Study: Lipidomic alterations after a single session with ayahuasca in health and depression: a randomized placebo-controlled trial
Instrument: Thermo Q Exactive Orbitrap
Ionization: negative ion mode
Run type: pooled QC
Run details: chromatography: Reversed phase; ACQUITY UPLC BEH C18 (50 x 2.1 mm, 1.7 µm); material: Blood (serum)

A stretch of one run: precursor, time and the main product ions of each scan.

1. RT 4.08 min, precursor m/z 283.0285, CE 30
281.2487   11
217.0027   4
203.0235   4
202.9875   8
202.0269   21
201.0254   100
200.9454   3
174.9926   3
159.0144   2
157.0352   5
59.0138   52

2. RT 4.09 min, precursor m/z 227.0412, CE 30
167.0200   4
60.0171   2
59.0138   100

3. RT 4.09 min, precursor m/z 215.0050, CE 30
215.0082   2
174.9923   54
172.9579   3
155.9469   2
154.9472   18
132.9820   2
59.0138   100

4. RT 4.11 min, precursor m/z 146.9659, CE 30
61.9883   100

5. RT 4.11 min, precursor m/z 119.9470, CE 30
119.9469   3
93.0345   4
61.9883   100
59.0138   9

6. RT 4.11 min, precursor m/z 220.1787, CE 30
220.1786   84
218.0059   2
178.9853   28
176.9978   4
176.9863   3
175.9955   5
174.9919   6
172.9575   3
154.9471   4
123.9019   6
61.9882   12
61.0181   9
60.0170   5
59.0138   100

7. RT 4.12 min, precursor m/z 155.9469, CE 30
155.9469   6
59.0138   100

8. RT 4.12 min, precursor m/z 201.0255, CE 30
201.0254   23
199.1704   3
174.9921   3
159.0147   5
157.0355   7
60.0172   2
59.0138   100

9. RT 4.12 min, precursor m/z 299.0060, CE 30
297.2429   2
297.1530   3
218.0061   7
217.0028   100
174.9922   23
59.0138   48

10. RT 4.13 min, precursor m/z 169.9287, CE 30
169.9287   3
167.9314   2
125.0971   6
84.9511   71
82.9541   71
61.9883   100

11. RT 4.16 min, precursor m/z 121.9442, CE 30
93.0346   5
61.9883   100

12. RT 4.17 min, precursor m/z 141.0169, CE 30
60.0171   2
59.0138   100

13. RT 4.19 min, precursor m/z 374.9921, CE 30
374.9916   4
372.8654   2
315.8732   3
314.8733   13
292.8907   7
275.8800   3
274.8811   10
226.9869   2
218.0062   7
217.0028   100
174.9923   18
82.9540   3
61.9883   27
59.0138   31

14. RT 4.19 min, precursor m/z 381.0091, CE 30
297.1532   3
274.8817   2
218.0062   6
217.0028   100
174.9922   11
61.9883   38
59.0137   19

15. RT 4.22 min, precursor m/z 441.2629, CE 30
425.7312   6
406.0736   5
399.1618   6
370.8686   73
360.9763   9
359.0140   15
304.1970   6
292.8922   34
274.8814   18
217.0026   100
202.9872   36
201.0253   12
174.9920   12
112.9854   17
85.9873   6
82.9540   11
68.9954   6
67.0887   5
61.9883   65
59.0138   64
54.0565   5

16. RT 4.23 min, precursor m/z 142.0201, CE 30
60.0171   3
59.0138   100

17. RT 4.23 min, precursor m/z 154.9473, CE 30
154.9472   67
60.0171   2
59.0138   100

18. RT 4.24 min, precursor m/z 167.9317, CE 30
167.9316   3
150.9889   2
149.0094   4
125.0972   4
84.9511   8
82.9541   100
76.9700   4
61.9883   71

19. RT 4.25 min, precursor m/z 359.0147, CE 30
304.9633   6
276.9406   3
233.9245   2
232.9240   9
218.0063   6
217.0028   100
202.9873   10
202.0263   6
201.0256   23
194.9398   6
176.9292   3
174.9923   18
112.9857   4
87.0087   2
61.9883   25
59.0138   49

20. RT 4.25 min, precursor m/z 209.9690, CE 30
172.9578   7
167.0201   2
154.9476   5
124.9913   100
96.9601   12
61.9883   11

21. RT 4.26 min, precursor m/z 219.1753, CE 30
219.1752   100
217.0027   14
178.9849   4
176.9965   2
175.9957   9
174.9923   27
61.9883   3
61.0181   2
60.0171   8
59.0138   69

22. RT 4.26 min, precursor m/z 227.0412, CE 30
167.0196   4
60.0172   3
59.0138   100

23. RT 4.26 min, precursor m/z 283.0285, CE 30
281.2484   100
202.9875   2
202.0269   6
201.0254   27
59.0138   15

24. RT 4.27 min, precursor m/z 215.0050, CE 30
215.0079   3
174.9923   54
154.9472   19
59.0138   100

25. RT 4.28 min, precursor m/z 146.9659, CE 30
61.9883   100

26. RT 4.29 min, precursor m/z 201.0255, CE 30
201.0254   22
199.1701   3
174.9925   3
159.0147   5
157.0356   9
59.0138   100

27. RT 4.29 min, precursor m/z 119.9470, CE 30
119.9470   3
93.0345   4
61.9883   100
59.0138   9

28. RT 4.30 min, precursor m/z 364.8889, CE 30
363.2516   9
310.9018   6
304.9635   3
294.8891   7
293.8904   24
292.9248   4
292.8914   100
283.2598   4
282.2513   22
281.2484   74
275.8796   11
274.8809   51
232.9243   13
217.0034   4
202.0266   5
201.0253   31
200.9450   3
116.9722   3
112.9855   23
68.9955   7
61.9883   17
59.0137   24

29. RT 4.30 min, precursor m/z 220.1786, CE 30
220.1785   82
218.0066   4
178.9852   32
177.9878   2
176.9970   5
176.9862   3
175.9958   5
174.9922   7
172.9592   2
154.9470   5
123.9020   5
91.9164   2
61.9883   15
61.0180   9
60.0171   9
59.0138   100

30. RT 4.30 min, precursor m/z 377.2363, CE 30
317.0373   4
315.8728   2
282.2519   21
281.2484   100
227.9879   2
226.9867   14
219.0063   2
218.0062   6
217.0028   14
174.9924   3
124.9916   2
84.9510   3
82.9542   9
61.9883   10
59.0137   8

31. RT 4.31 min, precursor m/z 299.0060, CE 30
297.2430   3
297.1531   3
218.0061   8
217.0028   100
174.9922   22
59.0138   47

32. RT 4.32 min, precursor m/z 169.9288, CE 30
169.9283   3
167.9315   2
125.0972   6
84.9512   72
82.9541   74
61.9883   100

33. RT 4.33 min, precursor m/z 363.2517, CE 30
363.2521   13
310.9017   3
304.9651   3
292.8912   65
282.2523   25
281.2484   100
281.2163   3
274.9106   2
274.8808   35
232.9246   7
217.0027   2
201.0253   15
112.9856   13
68.9956   3
61.9883   9
59.0138   23

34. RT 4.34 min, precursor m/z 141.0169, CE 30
60.0171   3
59.0138   100

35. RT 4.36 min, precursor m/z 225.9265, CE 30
167.0199   4
59.0138   100

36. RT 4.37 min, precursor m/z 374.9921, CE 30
374.9919   4
332.8836   2
315.8733   3
314.8731   11
292.8902   4
274.8806   10
226.9865   2
218.0060   6
217.0028   100
174.9923   18
82.9541   3
61.9883   24
59.0138   33

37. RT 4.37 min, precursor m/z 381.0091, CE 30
297.1535   4
283.2628   3
281.2486   3
218.0063   8
217.0028   100
174.9923   10
61.9883   38
59.0137   18

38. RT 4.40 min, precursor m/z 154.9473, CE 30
154.9473   51
94.9804   2
60.0172   2
59.0138   100

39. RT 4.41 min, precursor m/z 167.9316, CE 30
167.9317   4
150.9883   2
149.0093   4
125.0971   4
84.9511   8
82.9541   100
76.9700   5
61.9883   72

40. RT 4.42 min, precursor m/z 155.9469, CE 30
155.9468   5
113.0607   3
59.0138   100

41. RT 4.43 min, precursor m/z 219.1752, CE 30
219.1752   100
217.0028   14
178.9851   3
176.9969   1
175.9958   8
174.9923   23
132.9819   2
61.9883   3
61.0179   2
60.0171   8
59.0138   66

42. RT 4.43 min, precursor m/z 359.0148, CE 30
359.0169   2
304.9643   6
276.9394   5
233.9241   2
232.9249   16
226.9872   2
218.0058   7
217.0028   100
202.9874   13
202.0273   6
201.0253   25
194.9403   4
176.9289   4
174.9922   17
112.9855   6
91.9165   3
82.9539   3
61.9883   30
59.0138   51
57.0344   3

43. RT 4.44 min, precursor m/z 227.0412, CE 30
167.0199   4
60.0172   3
59.0138   100

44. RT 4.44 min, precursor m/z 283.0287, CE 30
281.2485   100
217.0027   5
203.0235   4
202.9873   8
202.0271   16
201.0254   90
200.9452   5
174.9923   3
157.0356   6
59.0138   50

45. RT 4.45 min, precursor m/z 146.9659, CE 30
61.9883   100

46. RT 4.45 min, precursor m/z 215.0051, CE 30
215.0086   3
174.9924   56
154.9472   21
59.0138   100

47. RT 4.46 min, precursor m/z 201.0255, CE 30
201.0254   19
199.1700   4
174.9920   3
159.0148   5
157.0355   7
60.0171   2
59.0138   100

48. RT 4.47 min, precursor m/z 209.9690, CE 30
172.9575   6
167.0199   3
154.9470   5
127.0012   2
125.9945   3
124.9913   100
96.9601   11
61.9883   12
59.0135   2

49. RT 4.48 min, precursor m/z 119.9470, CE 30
119.9469   3
93.0345   4
61.9883   100
59.0138   11

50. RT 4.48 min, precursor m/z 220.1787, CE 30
220.1785   85
218.0067   4
178.9854   31
176.9970   5
176.9856   2
175.9956   6
174.9927   4
172.9580   4
154.9476   2
123.9021   4
61.9883   14
61.0181   8
60.0171   7
59.0138   100

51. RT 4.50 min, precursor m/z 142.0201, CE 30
60.0171   3
59.0138   100

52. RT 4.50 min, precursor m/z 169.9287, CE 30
169.9281   3
167.9318   3
125.0971   7
84.9512   75
82.9541   73
61.9883   100

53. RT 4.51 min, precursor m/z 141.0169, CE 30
60.0171   3
59.0138   100

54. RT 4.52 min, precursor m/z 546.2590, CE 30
412.8263   3
370.8711   2
154.9481   2
141.0174   3
61.9883   100
59.0138   4

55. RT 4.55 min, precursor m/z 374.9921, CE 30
374.9917   3
315.8723   3
314.8735   11
292.8915   6
275.8800   3
274.8811   9
226.9868   3
218.0062   7
217.0028   100
174.9923   20
82.9540   3
61.9883   22
59.0138   33

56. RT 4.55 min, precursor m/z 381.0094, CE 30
297.1527   5
283.2642   3
218.0066   9
217.0028   100
174.9923   12
61.9883   38
59.0137   19

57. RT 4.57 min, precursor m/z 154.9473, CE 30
154.9473   61
94.9803   2
60.0170   3
59.0138   100

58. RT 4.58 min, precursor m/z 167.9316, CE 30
167.9319   3
149.0095   4
125.0971   4
84.9512   10
82.9541   100
76.9700   4
61.9883   74

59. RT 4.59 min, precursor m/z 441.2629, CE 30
421.9281   7
370.8697   35
360.9759   7
359.0141   17
358.8872   5
349.1317   5
292.8922   32
274.8810   14
217.0029   100
202.9868   26
201.0252   16
174.9931   10
137.8689   6
112.9854   25
91.9155   9
83.9280   5
82.9539   6
68.9956   6
61.9883   74
59.0137   63

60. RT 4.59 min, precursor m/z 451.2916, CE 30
434.8022   6
414.8255   8
410.6996   4
392.8486   20
390.8603   8
371.8674   6
370.8679   45
315.7335   4
270.9257   8
82.9539   4
61.9883   100
59.0138   18

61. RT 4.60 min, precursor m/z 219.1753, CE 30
219.1752   100
217.0028   12
178.9851   3
175.9956   7
174.9923   20
61.9883   3
61.0180   2
60.0171   6
59.0138   58

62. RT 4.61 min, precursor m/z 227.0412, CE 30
167.0202   3
60.0172   2
59.0138   100

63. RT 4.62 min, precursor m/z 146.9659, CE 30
61.9883   100
